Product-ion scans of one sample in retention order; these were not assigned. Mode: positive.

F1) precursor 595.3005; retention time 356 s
123.0808 Th, 5; 133.1021 Th, 5; 134.0967 Th, 14; 141.0649 Th, 5; 186.1048 Th, 6; 263.1223 Th, 6; 565.2905 Th, 10; 568.2938 Th, 6; 595.3005 Th, 100

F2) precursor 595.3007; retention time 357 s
134.0986 Th, 4; 379.2086 Th, 4; 409.2324 Th, 4; 447.2180 Th, 5; 491.2606 Th, 6; 527.2991 Th, 4; 565.2896 Th, 5; 595.3026 Th, 100

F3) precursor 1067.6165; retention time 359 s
198.1444 Th, 4; 226.1430 Th, 7; 387.2306 Th, 4; 515.3188 Th, 9; 516.3232 Th, 5; 573.2795 Th, 4; 692.4113 Th, 3; 777.4712 Th, 4; 1067.6157 Th, 100

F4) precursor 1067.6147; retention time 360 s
198.1540 Th, 3; 226.1442 Th, 6; 387.2239 Th, 3; 388.2293 Th, 3; 515.3180 Th, 14; 516.3264 Th, 3; 573.2794 Th, 9; 574.2736 Th, 3; 575.2770 Th, 2; 595.2971 Th, 2; 681.4056 Th, 2; 692.4149 Th, 3; 1067.6132 Th, 100

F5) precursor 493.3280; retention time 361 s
95.0843 Th, 5; 109.1014 Th, 15; 221.2234 Th, 5; 239.2364 Th, 50; 240.2403 Th, 9; 243.1256 Th, 3; 257.2463 Th, 8; 308.2644 Th, 4; 313.2739 Th, 100; 314.2775 Th, 27; 331.2848 Th, 59; 332.2876 Th, 15; 333.2835 Th, 5; 401.2886 Th, 14; 402.2871 Th, 3

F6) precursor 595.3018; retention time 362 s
123.0795 Th, 2; 141.0542 Th, 1; 142.0595 Th, 1; 156.1117 Th, 1; 209.1353 Th, 2; 226.1157 Th, 1; 247.1459 Th, 1; 379.2094 Th, 2; 381.1898 Th, 2; 409.2445 Th, 1; 447.2061 Th, 3; 533.2593 Th, 1; 563.2802 Th, 2; 565.2900 Th, 12; 566.2910 Th, 4; 567.2870 Th, 4; 568.2853 Th, 1; 595.3011 Th, 100

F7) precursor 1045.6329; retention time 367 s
198.1476 Th, 38; 199.1525 Th, 7; 226.1444 Th, 73; 227.1480 Th, 14; 291.1687 Th, 7; 387.2280 Th, 100; 388.2320 Th, 35; 431.2602 Th, 6; 486.2959 Th, 6; 487.3015 Th, 4; 560.3472 Th, 6; 599.3763 Th, 6; 600.3851 Th, 6; 659.4049 Th, 11; 660.4097 Th, 4; 916.5499 Th, 22; 917.5551 Th, 8; 1045.6261 Th, 5

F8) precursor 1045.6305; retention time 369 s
134.0972 Th, 5; 198.1490 Th, 32; 199.1519 Th, 6; 226.1439 Th, 80; 227.1447 Th, 12; 291.1718 Th, 10; 387.2274 Th, 100; 388.2315 Th, 22; 389.2290 Th, 6; 486.2941 Th, 5; 560.3444 Th, 8; 599.3830 Th, 13; 600.3811 Th, 6; 659.4127 Th, 8; 916.5518 Th, 23; 917.5516 Th, 16; 918.5570 Th, 4; 1045.6296 Th, 7

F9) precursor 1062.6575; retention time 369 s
198.1472 Th, 19; 226.1430 Th, 81; 291.1721 Th, 14; 387.2270 Th, 100; 388.2289 Th, 26; 389.2396 Th, 9; 515.3300 Th, 9; 541.3392 Th, 8; 560.3414 Th, 10; 599.3776 Th, 10; 600.3800 Th, 7; 659.4067 Th, 9; 749.4402 Th, 8; 755.4791 Th, 9; 916.5568 Th, 18; 917.5492 Th, 11; 1045.6262 Th, 18; 1046.6415 Th, 14

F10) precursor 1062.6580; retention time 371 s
198.1470 Th, 44; 199.1500 Th, 9; 226.1428 Th, 100; 227.1462 Th, 19; 270.1829 Th, 11; 291.1711 Th, 15; 387.2267 Th, 100; 388.2300 Th, 37; 389.2315 Th, 9; 431.2670 Th, 10; 486.2945 Th, 10; 560.3516 Th, 8; 659.4166 Th, 15; 916.5492 Th, 19; 917.5579 Th, 22; 1045.6279 Th, 21; 1046.6378 Th, 22; 1047.6318 Th, 9

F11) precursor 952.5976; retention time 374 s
310.1961 Th, 2; 523.3256 Th, 2; 594.4156 Th, 3; 665.4560 Th, 1; 749.5096 Th, 10; 750.5041 Th, 6; 751.5018 Th, 2; 952.5978 Th, 100

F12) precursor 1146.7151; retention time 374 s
387.2629 Th, 4; 388.2665 Th, 5; 515.3299 Th, 5; 701.4628 Th, 6; 1126.7512 Th, 5; 1146.7126 Th, 100

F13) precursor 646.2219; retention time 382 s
342.0646 Th, 15; 363.0656 Th, 16; 387.0770 Th, 14; 502.1611 Th, 100; 503.1678 Th, 31; 504.1584 Th, 28; 505.1743 Th, 10; 546.1551 Th, 22; 547.1560 Th, 11; 643.2926 Th, 13; 643.3688 Th, 14; 644.2778 Th, 10; 646.2230 Th, 73

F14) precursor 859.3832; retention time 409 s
241.0659 Th, 5; 262.1799 Th, 7; 385.2271 Th, 5; 407.2103 Th, 6; 408.2147 Th, 6; 472.1633 Th, 5; 473.1622 Th, 20; 474.1706 Th, 7; 475.1639 Th, 6; 535.2133 Th, 6; 603.2610 Th, 5; 603.2955 Th, 5; 699.3480 Th, 6; 839.4655 Th, 6; 857.3824 Th, 100; 857.4615 Th, 26; 859.3814 Th, 84

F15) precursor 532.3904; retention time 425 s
177.1088 Th, 6; 532.3879 Th, 100

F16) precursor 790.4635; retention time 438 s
173.0877 Th, 4; 273.1451 Th, 7; 670.4230 Th, 9; 671.4199 Th, 10; 672.4196 Th, 4; 730.4427 Th, 18; 731.4412 Th, 6; 747.4778 Th, 5; 790.4621 Th, 100

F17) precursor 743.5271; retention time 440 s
107.0892 Th, 7; 323.2009 Th, 5; 501.2516 Th, 4; 711.4959 Th, 7; 743.5280 Th, 100

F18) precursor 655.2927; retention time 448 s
95.0867 Th, 54; 149.1287 Th, 21; 248.1783 Th, 19; 337.1061 Th, 27; 374.3006 Th, 31; 653.2925 Th, 100; 653.3864 Th, 32; 655.2930 Th, 83

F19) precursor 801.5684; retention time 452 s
147.1126 Th, 4; 155.0795 Th, 4; 157.1022 Th, 5; 355.1821 Th, 6; 737.4927 Th, 5; 740.5677 Th, 6; 801.5679 Th, 100

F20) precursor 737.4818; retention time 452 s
215.1831 Th, 23; 240.2014 Th, 25; 495.3997 Th, 22; 693.4172 Th, 24; 718.5792 Th, 17; 719.5749 Th, 16; 735.3840 Th, 22; 737.4813 Th, 100

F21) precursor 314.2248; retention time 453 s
109.1023 Th, 4; 149.0606 Th, 7; 215.1356 Th, 3; 232.1777 Th, 3; 314.2241 Th, 100

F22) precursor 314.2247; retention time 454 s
100.0760 Th, 6; 149.0594 Th, 9; 190.8212 Th, 4; 314.2243 Th, 100

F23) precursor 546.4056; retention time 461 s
172.0975 Th, 5; 349.1851 Th, 10; 546.4088 Th, 100

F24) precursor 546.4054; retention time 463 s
349.1835 Th, 7; 546.4047 Th, 100

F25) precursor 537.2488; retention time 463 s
133.0847 Th, 19; 177.1100 Th, 15; 221.1386 Th, 13; 265.1574 Th, 4; 283.1694 Th, 6; 309.1992 Th, 5; 327.2012 Th, 100; 409.2339 Th, 5; 422.1996 Th, 7; 435.1739 Th, 6; 437.2342 Th, 5; 438.2327 Th, 6; 449.1942 Th, 12; 481.2686 Th, 9; 509.2473 Th, 10; 510.2500 Th, 8; 523.4208 Th, 15; 537.2493 Th, 57

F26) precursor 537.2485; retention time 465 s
133.0836 Th, 13; 177.1133 Th, 11; 221.1901 Th, 6; 283.1728 Th, 10; 292.1254 Th, 6; 327.2017 Th, 100; 328.2009 Th, 8; 409.2354 Th, 7; 450.2058 Th, 7; 482.2556 Th, 5; 509.2501 Th, 20; 519.2922 Th, 7; 520.2965 Th, 8; 523.4164 Th, 16; 537.2459 Th, 52

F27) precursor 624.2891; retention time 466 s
291.9415 Th, 7; 393.9660 Th, 8; 475.9893 Th, 7; 505.2571 Th, 8; 517.2626 Th, 11; 518.2630 Th, 5; 533.2609 Th, 12; 534.2519 Th, 7; 539.9958 Th, 5; 546.2583 Th, 11; 561.2502 Th, 100; 562.2556 Th, 41; 562.3511 Th, 7; 563.2628 Th, 16; 573.2495 Th, 14; 575.2456 Th, 6; 622.0274 Th, 61; 624.2870 Th, 78

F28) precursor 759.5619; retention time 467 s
759.5619 Th, 100

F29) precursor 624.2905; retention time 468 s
331.9549 Th, 8; 393.9673 Th, 8; 461.2507 Th, 7; 475.2217 Th, 8; 475.9985 Th, 10; 489.2231 Th, 8; 490.2374 Th, 8; 517.2556 Th, 11; 533.2517 Th, 20; 561.2487 Th, 100; 562.2532 Th, 58; 563.2616 Th, 20; 564.2689 Th, 8; 573.2469 Th, 12; 574.2442 Th, 7; 605.2845 Th, 10; 622.0309 Th, 73; 624.2878 Th, 89

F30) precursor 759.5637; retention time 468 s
115.1124 Th, 1; 759.5640 Th, 100

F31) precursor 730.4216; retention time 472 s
133.1007 Th, 9; 149.0635 Th, 9; 150.0633 Th, 5; 309.2326 Th, 5; 726.4645 Th, 6; 728.5022 Th, 6; 730.4224 Th, 100

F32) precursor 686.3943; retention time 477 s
149.0586 Th, 13; 181.1064 Th, 10; 265.1443 Th, 6; 271.1531 Th, 9; 491.3741 Th, 7; 684.2658 Th, 8; 686.3939 Th, 100

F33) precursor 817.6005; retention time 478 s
111.0810 Th, 1; 115.1108 Th, 1; 137.0955 Th, 1; 155.1099 Th, 1; 171.1192 Th, 1; 195.1380 Th, 1; 200.1715 Th, 1; 251.1996 Th, 1; 508.3748 Th, 1; 540.4187 Th, 1; 573.4446 Th, 1; 817.6003 Th, 100

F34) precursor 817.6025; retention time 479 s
111.0805 Th, 1; 127.0765 Th, 1; 137.0953 Th, 1; 540.4112 Th, 1; 817.6021 Th, 100

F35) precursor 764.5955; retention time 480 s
115.1101 Th, 6; 137.0963 Th, 7; 199.1669 Th, 10; 209.1348 Th, 5; 221.1907 Th, 6; 271.1636 Th, 5; 507.3872 Th, 6; 539.4160 Th, 6; 759.5515 Th, 5; 760.5610 Th, 100; 761.5645 Th, 53; 762.5660 Th, 18

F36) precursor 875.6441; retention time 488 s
822.6285 Th, 3; 875.6441 Th, 100

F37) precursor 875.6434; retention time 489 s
115.1139 Th, 2; 138.0979 Th, 1; 163.1136 Th, 1; 175.1048 Th, 2; 225.1795 Th, 1; 630.4905 Th, 2; 875.6438 Th, 100

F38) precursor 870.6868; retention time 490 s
115.1118 Th, 100; 137.0946 Th, 90; 153.0899 Th, 47; 155.1078 Th, 42; 163.1143 Th, 35; 195.1391 Th, 32; 225.1854 Th, 49; 235.1469 Th, 32; 251.2030 Th, 50; 263.0846 Th, 30; 307.2231 Th, 30; 337.2559 Th, 31; 597.4482 Th, 42; 598.4460 Th, 34; 630.4929 Th, 32; 661.5020 Th, 32; 853.6506 Th, 46; 854.6552 Th, 31

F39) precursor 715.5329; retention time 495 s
134.1162 Th, 4; 158.1038 Th, 3; 713.5125 Th, 4; 715.5334 Th, 100

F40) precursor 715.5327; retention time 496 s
631.2474 Th, 1; 713.5178 Th, 3; 715.5342 Th, 100

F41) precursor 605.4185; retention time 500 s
420.2295 Th, 22; 475.2137 Th, 28; 476.2228 Th, 62; 478.2441 Th, 25; 485.2375 Th, 39; 486.2030 Th, 30; 503.2456 Th, 44; 515.2460 Th, 22; 517.2189 Th, 32; 518.2384 Th, 36; 521.2490 Th, 27; 531.2404 Th, 97; 532.2417 Th, 26; 533.2531 Th, 28; 549.2535 Th, 32; 550.2547 Th, 54; 559.2356 Th, 100; 591.2574 Th, 98

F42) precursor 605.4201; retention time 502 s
393.3537 Th, 40; 421.2309 Th, 49; 475.2150 Th, 57; 476.2163 Th, 53; 477.2268 Th, 37; 485.2344 Th, 40; 486.2040 Th, 47; 491.2393 Th, 37; 499.2057 Th, 38; 503.2377 Th, 54; 504.2439 Th, 38; 515.2482 Th, 82; 521.2462 Th, 61; 531.2366 Th, 75; 549.2489 Th, 52; 550.2603 Th, 100; 559.2296 Th, 97; 591.2549 Th, 94

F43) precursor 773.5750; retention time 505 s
135.1195 Th, 7; 159.1109 Th, 4; 264.1658 Th, 6; 314.2720 Th, 4; 337.2029 Th, 4; 528.4124 Th, 4; 559.4412 Th, 4; 593.4536 Th, 6; 593.5568 Th, 4; 607.4355 Th, 4; 641.2560 Th, 4; 677.2226 Th, 4; 697.2374 Th, 7; 771.5567 Th, 4; 773.5726 Th, 100

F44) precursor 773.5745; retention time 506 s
97.1055 Th, 2; 105.0737 Th, 1; 129.1282 Th, 2; 143.0858 Th, 1; 157.1058 Th, 1; 221.1528 Th, 1; 309.2459 Th, 1; 369.2604 Th, 2; 399.2083 Th, 2; 549.2896 Th, 1; 560.4449 Th, 1; 603.2682 Th, 1; 606.2791 Th, 1; 697.2086 Th, 1; 771.5623 Th, 2; 773.5743 Th, 100

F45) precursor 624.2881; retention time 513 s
460.2188 Th, 9; 485.2274 Th, 22; 486.2065 Th, 12; 503.2407 Th, 8; 515.2448 Th, 13; 516.2454 Th, 9; 521.2537 Th, 13; 522.2592 Th, 8; 531.2383 Th, 32; 532.2412 Th, 9; 549.2488 Th, 71; 550.2506 Th, 18; 559.2331 Th, 35; 560.2316 Th, 18; 563.2620 Th, 9; 591.2596 Th, 20; 622.0265 Th, 26; 624.2899 Th, 100

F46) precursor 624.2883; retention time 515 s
476.2207 Th, 20; 485.2325 Th, 28; 503.2420 Th, 16; 504.2430 Th, 13; 507.2442 Th, 12; 515.2421 Th, 28; 521.2581 Th, 22; 522.2541 Th, 14; 531.2410 Th, 62; 532.2390 Th, 12; 549.2499 Th, 100; 550.2532 Th, 46; 559.2316 Th, 53; 560.2385 Th, 18; 591.2609 Th, 40; 622.0299 Th, 49; 622.2767 Th, 14; 624.2891 Th, 96

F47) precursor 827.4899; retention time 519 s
589.3046 Th, 22; 590.3024 Th, 9; 617.3177 Th, 8; 619.3036 Th, 15; 657.3589 Th, 9; 659.3376 Th, 16; 697.3899 Th, 16; 699.3957 Th, 20; 739.4016 Th, 20; 740.4048 Th, 13; 740.4807 Th, 8; 781.4515 Th, 16; 782.4479 Th, 9; 809.4709 Th, 13; 810.4894 Th, 10; 824.5051 Th, 9; 825.4728 Th, 59; 827.4875 Th, 100

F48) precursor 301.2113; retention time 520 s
103.0750 Th, 9; 129.0916 Th, 3; 136.1218 Th, 5; 138.1425 Th, 3; 153.1258 Th, 4; 174.1574 Th, 5; 238.2192 Th, 4; 239.2344 Th, 6; 240.2404 Th, 17; 241.2411 Th, 5; 257.2450 Th, 33; 258.2513 Th, 100; 259.2545 Th, 16; 260.2544 Th, 4; 276.2606 Th, 14; 277.2655 Th, 3; 301.2112 Th, 70

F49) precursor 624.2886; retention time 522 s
476.2157 Th, 14; 477.9913 Th, 11; 485.2383 Th, 14; 486.2033 Th, 12; 503.2425 Th, 12; 515.2476 Th, 18; 521.2576 Th, 13; 531.2408 Th, 34; 532.2392 Th, 11; 540.0069 Th, 17; 549.2447 Th, 47; 550.2483 Th, 13; 559.2321 Th, 27; 560.2339 Th, 18; 591.2599 Th, 13; 621.5000 Th, 17; 622.0272 Th, 98; 624.2886 Th, 100

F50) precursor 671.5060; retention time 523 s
131.0886 Th, 3; 133.0987 Th, 6; 335.2238 Th, 3; 357.2031 Th, 4; 638.4569 Th, 3; 651.3416 Th, 3; 668.3983 Th, 4; 668.4528 Th, 4; 669.4272 Th, 11; 671.5060 Th, 100

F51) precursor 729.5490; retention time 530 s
221.1856 Th, 1; 313.2818 Th, 1; 365.1411 Th, 1; 484.3850 Th, 1; 516.4086 Th, 1; 727.3732 Th, 1; 729.5480 Th, 100

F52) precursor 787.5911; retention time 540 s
95.0847 Th, 1; 137.0972 Th, 1; 143.1416 Th, 1; 149.0974 Th, 1; 574.4420 Th, 1; 731.5461 Th, 1; 787.5906 Th, 100

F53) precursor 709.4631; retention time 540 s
131.0867 Th, 5; 137.0970 Th, 5; 311.2529 Th, 3; 313.2780 Th, 4; 451.3589 Th, 3; 452.3657 Th, 5; 667.4341 Th, 3; 709.4640 Th, 100

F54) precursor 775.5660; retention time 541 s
149.0951 Th, 4; 156.1361 Th, 8; 200.1646 Th, 100; 201.1663 Th, 21; 311.2592 Th, 7; 541.2941 Th, 3; 559.4330 Th, 6; 561.4539 Th, 3; 596.3515 Th, 5; 611.3336 Th, 5; 758.5350 Th, 8; 759.5549 Th, 5; 775.5652 Th, 33

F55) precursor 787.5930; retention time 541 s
787.5929 Th, 100

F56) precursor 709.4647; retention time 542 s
129.0735 Th, 2; 131.0832 Th, 3; 137.0974 Th, 4; 195.1408 Th, 3; 279.2355 Th, 2; 313.2811 Th, 4; 451.3600 Th, 2; 483.3718 Th, 3; 694.3390 Th, 2; 709.4648 Th, 100

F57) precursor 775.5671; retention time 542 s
119.0867 Th, 5; 156.1417 Th, 10; 187.1143 Th, 4; 200.1643 Th, 100; 201.1679 Th, 13; 233.1899 Th, 5; 285.2426 Th, 6; 439.3502 Th, 6; 611.3416 Th, 10; 637.3601 Th, 5; 681.2186 Th, 4; 758.5535 Th, 9; 759.5494 Th, 4; 772.4990 Th, 4; 773.5261 Th, 8; 775.5646 Th, 21

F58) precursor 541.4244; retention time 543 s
105.0746 Th, 5; 185.1253 Th, 5; 236.2357 Th, 21; 237.2414 Th, 5; 252.2686 Th, 14; 253.2746 Th, 4; 254.2474 Th, 5; 256.2594 Th, 5; 264.2685 Th, 100; 265.2711 Th, 36; 266.2722 Th, 10; 282.2763 Th, 10; 283.2828 Th, 9; 490.4974 Th, 5; 502.4955 Th, 10; 520.5071 Th, 39; 521.5107 Th, 29; 522.5156 Th, 14

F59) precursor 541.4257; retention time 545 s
208.2067 Th, 5; 236.2370 Th, 18; 237.2384 Th, 8; 252.2648 Th, 7; 253.2700 Th, 4; 264.2673 Th, 100; 265.2709 Th, 36; 266.2745 Th, 12; 282.2798 Th, 15; 283.2812 Th, 16; 502.4952 Th, 11; 503.5055 Th, 4; 520.4572 Th, 5; 520.5052 Th, 36; 520.5901 Th, 5; 521.5092 Th, 42; 522.5134 Th, 13; 538.2745 Th, 5

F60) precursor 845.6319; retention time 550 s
143.0863 Th, 1; 189.1645 Th, 1; 601.4670 Th, 1; 665.5198 Th, 2; 843.5002 Th, 1; 845.6325 Th, 100

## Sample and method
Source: Cyanobacteria
Mass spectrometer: maXis
Study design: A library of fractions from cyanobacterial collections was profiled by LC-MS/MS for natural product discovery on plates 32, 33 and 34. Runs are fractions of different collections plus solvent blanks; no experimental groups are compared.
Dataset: Cyanobacteria Plate 32 33 34
Repository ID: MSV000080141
